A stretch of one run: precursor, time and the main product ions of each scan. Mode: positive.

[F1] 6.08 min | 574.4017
481.1272|100; 481.8248|25; 472.8018|8; 565.5720|7; 507.7279|5; 487.7807|4; 557.3124|3; 501.7046|3; 564.8082|2; 273.9077|2; 488.5016|2; 243.1645|1; 437.9719|1; 466.3146|1; 569.4974|1; 520.3793|1; 133.1426|1; 527.2615|1; 510.5424|1; 491.2266|1

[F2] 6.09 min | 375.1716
319.1099|100; 375.1729|60; 263.0472|46

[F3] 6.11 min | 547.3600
487.3026|100; 530.3228|71; 529.2358|40; 488.2415|17; 491.0859|9; 273.8157|9; 481.2395|8; 538.5750|8; 503.2589|6; 479.2105|6; 511.3376|6; 512.3092|5; 489.4441|4; 469.0285|4; 122.8864|4; 519.2271|4; 515.3101|4; 239.0130|3; 375.2963|3; 265.1307|3; 433.2183|3; 449.2360|3; 417.2021|3; 514.5640|3; 470.9949|3; 526.8147|2; 387.2624|2; 459.4931|2

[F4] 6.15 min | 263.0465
245.1404|100; 203.2148|11; 217.1424|10; 205.2286|8; 165.1849|8; 207.2286|7; 189.1627|5; 121.1077|4; 193.1503|4; 231.0891|4; 109.1133|4; 246.1746|4; 235.1100|4; 163.1227|4; 167.1659|3; 124.9513|3; 127.0097|3; 151.1321|3; 220.7488|2; 183.0994|2; 149.1173|2; 133.1053|2; 227.2274|2; 161.1995|2; 187.2350|2; 148.1259|2; 206.1725|2; 233.0892|2

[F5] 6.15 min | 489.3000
377.1783|100; 376.1753|62; 433.2402|17; 320.1121|14; 321.1144|13; 375.1729|10; 133.0857|4; 319.1082|4; 432.2349|3; 165.0905|3; 360.2105|3; 121.0650|2; 182.0549|2; 477.3005|2; 417.4040|1; 107.9651|1; 205.2540|1; 235.8178|1

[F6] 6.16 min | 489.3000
433.2150|100; 432.2802|34; 472.3027|11; 377.1449|10; 471.2889|9; 376.1617|6; 431.2866|4; 422.4520|2; 429.1309|1; 375.2561|1

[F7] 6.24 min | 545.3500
487.3564|100; 528.5046|83; 485.0410|61; 527.3414|60; 533.3482|34; 491.8826|34; 510.3723|32; 501.3359|29; 486.0940|29; 357.2570|26; 415.2000|25; 496.1284|25; 478.4905|24; 489.2463|20; 519.0479|18; 467.9023|18; 509.3372|17; 345.2233|17; 537.1862|15; 526.7053|14; 488.1527|14; 327.6779|13; 371.1560|13; 385.1621|13; 227.1821|13; 536.4032|13; 394.0035|12; 340.3052|12

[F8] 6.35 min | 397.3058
379.2008|100; 337.1541|42; 271.2998|19; 339.1615|18; 267.1940|16; 351.3560|15; 388.8919|14; 341.0267|12; 380.2623|12; 361.3188|10; 323.3566|10; 355.1373|8; 209.0721|8; 279.2419|8; 169.1042|8; 338.2391|7; 290.3019|6; 369.3341|6; 353.2074|6; 193.1736|6; 257.1774|6; 241.0513|6; 365.3884|5; 383.1340|5; 291.1126|5; 297.2191|5; 137.0108|5; 211.2383|5

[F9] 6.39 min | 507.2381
498.8484|100; 400.0845|36; 489.3307|28; 447.2390|17; 414.8088|15; 449.3282|13; 490.2603|7; 419.3365|5; 488.5185|5; 377.1785|4; 400.9912|4; 461.3167|3; 471.2856|3; 445.3960|3; 335.7437|3; 393.1201|3; 463.4011|3; 475.4401|3; 387.2250|3; 479.3065|2; 499.8132|2; 295.2287|2; 297.0401|2; 465.4378|2; 446.1636|2; 369.3090|2; 391.3095|2; 263.1711|2

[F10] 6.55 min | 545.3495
184.0732|100; 185.0768|21; 345.1385|4; 133.0859|4; 527.3335|3; 104.1069|2; 363.1490|2; 357.1476|2; 146.9827|1; 197.0756|1; 485.1162|1; 124.9995|1

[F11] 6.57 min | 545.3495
473.7353|100; 527.3626|26; 184.0293|13; 468.0613|8; 485.2667|7; 528.4044|7; 486.3998|5; 474.7655|4; 487.2555|4; 185.1183|3; 457.2989|2; 509.3590|2; 526.3397|2; 469.0493|2; 503.5816|1; 501.1667|1; 371.2343|1; 385.2094|1; 471.1878|1; 415.2624|1; 434.9291|1; 513.3964|1; 436.3326|1

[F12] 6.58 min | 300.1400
283.2158|100; 282.1806|95; 264.2802|18; 254.2315|13; 281.2563|11; 257.1984|9; 240.1072|8; 186.8070|8; 265.2468|8; 242.9825|7; 258.9973|7; 255.3041|7; 241.0216|6; 262.9153|6; 203.1757|5; 268.1855|5; 237.1927|5; 225.2072|5; 272.2960|5; 246.2921|4; 270.1129|4; 159.1957|4; 216.2026|4; 284.2462|4; 211.2667|4; 253.2692|4; 241.8771|3; 258.0836|3

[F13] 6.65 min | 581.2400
525.1800|100; 581.2413|93; 133.0859|23; 393.0865|17; 469.1174|13; 177.1121|10; 337.0242|7; 102.0674|4; 124.0806|3; 221.1382|3; 155.0989|2; 239.0467|2; 131.0706|2; 295.1093|1; 199.1254|1; 178.1160|1; 147.1165|1

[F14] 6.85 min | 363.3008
345.1978|100; 307.0645|75; 303.1657|56; 195.1035|55; 346.1282|50; 305.1813|17; 247.2170|16; 133.0725|14; 177.0287|13; 321.3210|11; 327.2157|11; 275.1733|10; 319.2331|10; 123.1332|9; 301.1407|9; 278.9311|8; 331.2822|8; 89.1121|8; 151.1660|8; 318.2202|8; 257.3129|7; 235.1100|7; 317.1143|6; 223.2361|6; 209.2437|6; 219.2723|6; 225.0453|6; 263.0605|6

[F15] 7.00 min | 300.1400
282.2918|100; 283.1779|91; 228.2902|67; 240.2859|18; 258.0890|18; 254.2228|18; 241.1085|15; 259.0620|11; 265.2662|10; 263.9028|9; 168.0742|9; 281.3208|9; 193.2328|8; 257.3003|8; 268.3335|7; 271.2133|7; 237.1906|6; 222.1844|5; 201.1955|5; 238.2086|5; 218.2330|5; 225.2703|5; 170.1946|4; 213.2645|4; 242.0464|4; 200.1532|4; 256.2870|4; 212.1798|3

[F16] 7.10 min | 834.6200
635.3994|100; 817.6202|37; 816.6527|7; 774.5568|4; 591.4688|4; 776.6164|4; 353.2166|3; 775.3768|3; 750.3337|3; 773.6611|2; 752.5713|2; 798.3455|2; 503.2591|2; 777.3751|2; 749.5101|2; 547.4186|2; 617.5475|2; 673.4330|2; 265.1548|2; 281.1578|1; 796.9152|1; 485.2853|1; 795.3436|1; 529.4514|1; 791.3380|1; 356.0925|1; 397.2597|1; 757.5835|1

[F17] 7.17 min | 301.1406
301.1429|100; 283.2056|2; 240.2327|1; 245.0782|1

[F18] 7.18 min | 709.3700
184.0732|100; 692.4268|10; 591.3516|8; 610.2546|7; 598.0606|7; 354.6854|7; 516.2988|6; 462.5053|6; 488.9478|6; 575.4338|6; 133.9639|6; 378.6589|5; 304.1331|5; 547.1970|5; 115.0190|5

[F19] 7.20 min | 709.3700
691.4109|100; 692.4982|64; 651.2139|43; 649.1601|43; 666.3369|36; 665.5362|23; 653.2790|22; 690.5870|22; 481.1725|21; 633.3000|19; 184.0665|16; 673.3569|14; 624.3563|12; 577.3401|12; 579.3163|10; 667.1540|10; 652.2200|9; 672.0245|8; 623.4955|8; 649.9556|8; 674.1108|8; 627.0808|7; 449.2513|7; 550.4481|7; 591.6213|6; 628.1561|6; 646.5552|6; 599.2552|6

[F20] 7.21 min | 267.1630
249.2554|100; 169.0761|51; 211.1068|42; 197.1068|29; 209.0648|26; 225.1062|24; 123.1154|23; 207.1455|20; 231.1647|15; 183.1677|15; 179.1754|13; 203.1628|12; 221.0447|11; 239.1005|11; 129.0837|10; 176.1553|8; 171.1594|8; 250.1475|7; 189.0759|6; 185.0976|6; 235.2165|6; 165.1868|6; 193.1879|5; 109.0612|5; 173.1653|5; 177.1748|5; 139.1135|5; 153.0719|5

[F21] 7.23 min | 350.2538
171.1145|100; 218.1188|87; 144.1106|6; 143.0766|6; 332.2467|6; 333.2288|3; 189.1823|2; 331.2845|1

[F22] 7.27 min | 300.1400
283.1196|100; 282.2043|78; 240.2122|12; 258.2696|10; 255.2429|9; 244.2223|9; 257.3165|8; 199.1410|8; 238.0815|8; 254.2850|8; 109.0577|7; 242.1646|7; 272.2305|6; 225.0607|6; 241.2228|6; 256.0977|6; 226.2332|6; 264.2988|5; 216.2606|5; 259.0771|5; 237.1412|4; 215.1799|4; 251.2734|3; 218.9586|3; 268.2101|3; 272.8727|3; 170.1754|3; 151.1693|3

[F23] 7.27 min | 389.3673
389.3677|100; 133.1273|69; 162.1427|37; 179.1693|31; 372.3410|9; 325.3152|4; 132.1211|4; 371.3584|4; 298.3045|3; 343.3257|3; 161.1368|2; 178.1632|2; 116.1011|1; 161.1587|1; 134.1117|1

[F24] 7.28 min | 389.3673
343.3582|100; 371.2855|92; 133.0943|72; 372.3114|61; 325.3407|20; 179.1449|20; 162.1717|16; 298.3705|10; 342.6606|7; 357.2570|7; 333.1558|7; 329.1492|6; 348.1862|5; 132.0898|5; 353.1671|5; 331.1358|4; 326.2760|3; 344.1972|3; 123.1066|3; 332.1521|3; 354.3065|2; 345.2717|2; 373.1285|2; 279.1270|2; 361.3004|2; 109.1452|1; 359.0644|1; 193.1489|1

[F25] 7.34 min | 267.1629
249.1328|100; 169.1105|35; 123.1000|24; 231.2713|20; 225.2377|18; 209.1479|16; 211.2313|16; 207.1054|16; 183.1463|13; 221.0933|13; 223.2546|8; 197.2078|8; 250.2681|8; 203.2559|7; 205.1622|7; 155.1973|6; 239.2785|5; 235.1068|5; 137.1681|5; 193.1369|4; 127.1704|4; 176.1973|3; 153.0993|3; 97.0906|3; 177.1103|3; 163.1747|3; 165.0945|3; 113.0504|3

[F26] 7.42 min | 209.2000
191.0481|100; 149.0063|54; 166.9483|45; 182.1991|34; 139.1436|28; 163.1629|8; 151.0778|7; 153.0990|7; 121.1234|5; 173.1733|5; 135.1698|4; 192.2356|4; 152.1555|3; 113.0740|3; 80.9986|2; 149.9320|2; 83.0692|2; 109.1365|2; 125.0941|1; 140.0549|1; 97.1328|1; 147.1432|1

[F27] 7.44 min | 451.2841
433.3665|100; 451.2877|30; 391.2733|16; 415.3285|15; 434.3351|13; 393.2380|13; 410.2453|13; 395.1743|11; 403.6507|10; 273.2126|10; 363.3203|9; 405.4878|7; 244.9688|7; 407.2531|6; 257.1837|6; 377.3263|5; 432.4358|5; 151.0250|5; 283.3175|5; 167.1722|5; 265.2714|5; 351.1476|4; 279.2495|4; 341.3462|4; 389.2351|4; 133.1422|4; 392.1024|3; 419.3115|3

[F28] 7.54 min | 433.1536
377.0877|100; 335.1620|53; 321.0034|31; 279.1078|31; 215.2029|12; 244.9685|12; 223.0213|9; 271.2036|6; 326.7032|3; 415.2993|3; 159.1017|3; 227.0580|2; 416.2384|2; 187.0909|2; 163.0618|1; 204.9547|1

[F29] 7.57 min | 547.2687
529.3035|100; 530.3682|58; 491.2437|25; 487.0080|14; 503.4341|10; 489.2776|10; 473.3272|6; 511.3731|6; 538.3702|5; 488.1610|5; 237.2335|5; 319.3157|4; 459.4407|3; 470.4332|3; 471.3733|3; 415.2677|2; 457.3886|2; 417.3021|2; 410.4350|2; 505.3574|2; 502.4540|2; 485.3119|2; 462.0172|2; 456.4136|2; 269.0473|2; 520.7007|2; 512.3576|2; 453.2794|2

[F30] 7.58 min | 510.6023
192.0959|100; 210.1288|74; 163.1170|50; 191.0899|41; 193.1020|37; 164.1231|33; 162.1108|9; 133.0843|5; 134.0905|4; 209.1226|3; 150.0855|3; 211.1332|3; 192.1180|2; 191.1122|2; 510.6024|2; 190.0835|2; 492.5969|1; 136.1060|1; 149.0793|1; 173.0787|1

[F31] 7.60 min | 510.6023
210.1206|100; 492.5709|63; 192.1088|37; 191.1166|17; 193.0915|14; 163.1261|13; 211.0794|7; 209.1780|7; 162.1093|3; 490.5866|3; 462.8140|3; 493.3965|3; 164.2011|3; 150.0477|2; 149.0811|2; 454.0951|2; 133.0747|2; 134.1123|1; 190.1476|1

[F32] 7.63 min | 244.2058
226.1681|100; 227.0827|72; 167.0780|32; 123.1665|24; 199.1997|22; 185.0637|19; 146.9531|13; 187.0686|12; 165.0637|10; 171.1492|10; 186.1164|9; 174.1776|8; 154.0634|8; 202.1636|7; 188.2200|7; 209.1243|7; 214.1391|7; 168.1317|6; 184.1708|5; 138.1106|5; 221.0170|5; 215.7984|4; 212.1247|3; 156.0490|2; 151.1558|2; 172.8862|2; 83.0037|2; 129.0289|2

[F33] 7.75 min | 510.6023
192.0958|100; 210.1286|59; 163.1168|49; 191.0897|41; 193.1018|35; 164.1230|33; 162.1107|9; 133.0841|6; 134.0904|5; 150.0852|3; 255.2317|3; 209.1224|3; 211.1336|2; 190.0830|2; 136.1059|2; 191.1127|2; 192.1199|2; 149.0790|2; 184.0736|1; 165.1274|1

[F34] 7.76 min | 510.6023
210.1399|100; 464.6590|38; 192.1003|37; 463.6678|26; 191.1244|16; 193.0933|16; 163.1458|15; 493.4889|9; 211.1266|8; 209.2377|6; 490.6501|4; 164.2157|4; 462.6758|3; 162.1184|3; 133.0770|2; 150.0741|2; 184.1169|2; 134.0689|2; 149.0795|2; 190.1820|1; 255.2128|1; 136.1288|1

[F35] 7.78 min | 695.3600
637.2767|100; 659.3448|62; 686.5839|57; 687.5661|39; 660.2969|17; 638.3091|17; 695.3498|14; 656.6356|11; 688.4463|9; 658.3620|7; 657.3684|6; 639.2454|5; 679.4275|4; 661.2725|3; 677.5996|3; 641.1677|3; 640.2318|3; 678.5929|3; 689.3965|2; 667.4581|2; 651.2460|2; 653.7077|2; 652.5086|2; 625.8787|1; 654.3944|1; 680.4836|1; 581.2584|1; 443.0998|1

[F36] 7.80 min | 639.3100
583.2488|100; 527.1861|39; 582.2462|25; 526.1833|20; 394.0898|14; 639.3117|10; 395.0916|10; 393.0864|8; 338.0275|6; 337.0238|6; 339.0289|5; 471.1232|4; 470.1201|4; 525.1801|3; 147.1163|2; 581.2465|2; 469.1204|1; 240.0488|1

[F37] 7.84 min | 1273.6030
581.2427|100; 525.1791|29; 637.3038|24; 393.0853|9; 337.0225|3; 470.0872|3; 526.1664|2; 1251.8350|2; 1209.2358|2; 987.4788|2; 1098.9778|2; 1018.7574|2; 583.9688|2; 1045.5902|2; 870.2347|2; 413.0340|2; 468.1862|2; 372.0269|1; 372.0057|1

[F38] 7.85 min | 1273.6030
637.3499|100; 581.2762|39; 525.2164|13; 638.0606|2; 469.1385|2

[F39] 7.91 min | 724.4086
638.2721|100; 637.3651|44; 706.4507|33; 707.5113|32; 655.8813|31; 668.4355|24; 290.2764|24; 659.6285|22; 650.0608|22; 657.8708|21; 705.3596|18; 591.6751|18; 518.3589|17; 435.2966|13; 621.3773|11; 479.6808|10; 669.2229|10; 690.6680|10; 661.3688|10; 625.5938|9; 422.2275|9; 692.6027|9; 688.4703|8; 685.9108|7; 636.5377|7; 666.5464|6; 514.3072|6; 515.5415|6

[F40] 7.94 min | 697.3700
637.2881|100; 659.3071|24; 688.3826|11; 638.3157|11; 660.2565|7; 639.4096|2; 654.4735|2; 626.0150|2; 689.3074|1; 641.1984|1; 661.4139|1

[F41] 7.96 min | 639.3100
583.2489|100; 527.1860|30; 582.2465|22; 526.1836|15; 639.3124|15; 394.0900|8; 395.0916|7; 393.0866|4; 338.0270|3; 337.0237|3; 471.1219|3; 470.1201|2; 339.0284|2; 525.1801|2; 581.2438|2; 147.1171|1

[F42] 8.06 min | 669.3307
369.1837|100; 613.2708|86; 557.2077|53; 669.3341|38; 313.1209|32; 614.2748|22; 181.0266|21; 370.1867|16; 283.1101|13; 558.2111|11; 245.0945|9; 501.1456|4; 314.1244|4; 227.0476|3; 383.1993|3; 189.0317|3; 339.1729|3; 353.1887|3; 297.1258|2; 257.0581|2; 327.1364|2; 295.1104|2; 241.0633|2; 239.0476|1; 231.0786|1; 284.1136|1; 175.0160|1; 615.2812|1

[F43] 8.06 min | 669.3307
613.4630|100; 557.4213|17; 612.7398|5; 669.3286|2

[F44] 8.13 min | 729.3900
670.3353|100; 614.2719|80; 671.3383|51; 615.2739|34; 370.1866|33; 613.2725|31; 369.1826|30; 558.2070|20; 669.3333|18; 557.1991|10; 371.1903|6; 313.1190|6; 559.2142|6; 724.3157|5; 227.0960|5; 283.1142|4; 219.2185|4; 189.1523|4; 400.1935|4; 392.8806|4; 146.8896|4; 353.8965|4; 295.8420|4

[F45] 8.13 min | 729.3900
670.3372|100; 671.3249|20; 669.3140|15; 729.3894|2

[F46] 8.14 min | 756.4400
669.3323|100; 613.2682|50; 133.0858|17; 756.4362|16; 369.1829|10; 557.2060|6; 572.1557|4; 656.2202|4; 133.9934|4; 277.8858|4; 255.7781|4; 587.1633|3; 392.8726|3; 163.0650|3; 560.7211|3; 107.0470|3; 618.1443|3; 265.3263|3; 148.8514|3

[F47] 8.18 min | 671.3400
370.1860|100; 614.2725|97; 615.2751|84; 369.1828|69; 558.2100|57; 671.3380|47; 371.1886|41; 559.2126|39; 181.0261|27; 314.1234|27; 313.1202|27; 557.2075|14; 283.1093|12; 613.2684|11; 284.1126|10; 245.0940|9; 315.1259|8; 182.0293|6; 246.0975|5; 189.0311|5; 502.1461|4; 384.2017|3; 227.0467|3; 285.1153|3; 228.0501|2; 501.1454|2; 183.0306|2; 383.2011|2

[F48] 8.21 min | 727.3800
669.3321|100; 613.2692|37; 727.3815|34; 369.1859|5; 557.2018|4; 594.4330|3; 443.2487|3; 247.1033|3; 353.0416|3; 133.0133|3; 495.9300|3; 213.0628|3; 449.8881|3; 211.7987|3; 463.6532|3; 122.8783|2

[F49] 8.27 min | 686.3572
669.3995|100; 468.2287|22; 668.6898|15; 628.4904|4; 571.5763|3; 670.0380|3; 469.2597|3; 626.5757|2; 651.5140|2; 663.7875|2; 654.3481|2; 431.3466|2; 627.4481|2; 630.4120|2; 149.1276|1; 496.4461|1; 458.2957|1; 638.1001|1; 645.4547|1; 629.3724|1; 675.5789|1; 642.8342|1; 482.1019|1; 612.2599|1; 609.5684|1; 676.8953|1; 473.2265|1; 373.2078|1

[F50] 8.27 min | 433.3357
205.1052|100; 206.1113|96; 163.1168|66; 223.1381|65; 373.3154|25; 162.1107|20; 191.1118|9; 372.3091|7; 133.1083|5; 204.0992|5; 164.1007|4; 163.0950|4; 192.0959|4; 136.1060|4; 190.1055|4; 415.3287|4; 134.0903|4; 133.0842|3; 414.3198|2; 173.0788|2; 174.0851|2; 191.0900|1; 135.0996|1

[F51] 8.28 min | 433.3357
223.1685|100; 401.3287|62; 400.3869|22; 415.3837|17; 373.3517|16; 205.1965|15; 206.1853|12; 414.3674|10; 372.4017|6; 163.2099|2; 402.0455|2; 204.1879|1

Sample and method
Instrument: LTQ Velos ETD
Method: LC-MS/MS lipidomics, positive mode
Run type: pooled QC
Title: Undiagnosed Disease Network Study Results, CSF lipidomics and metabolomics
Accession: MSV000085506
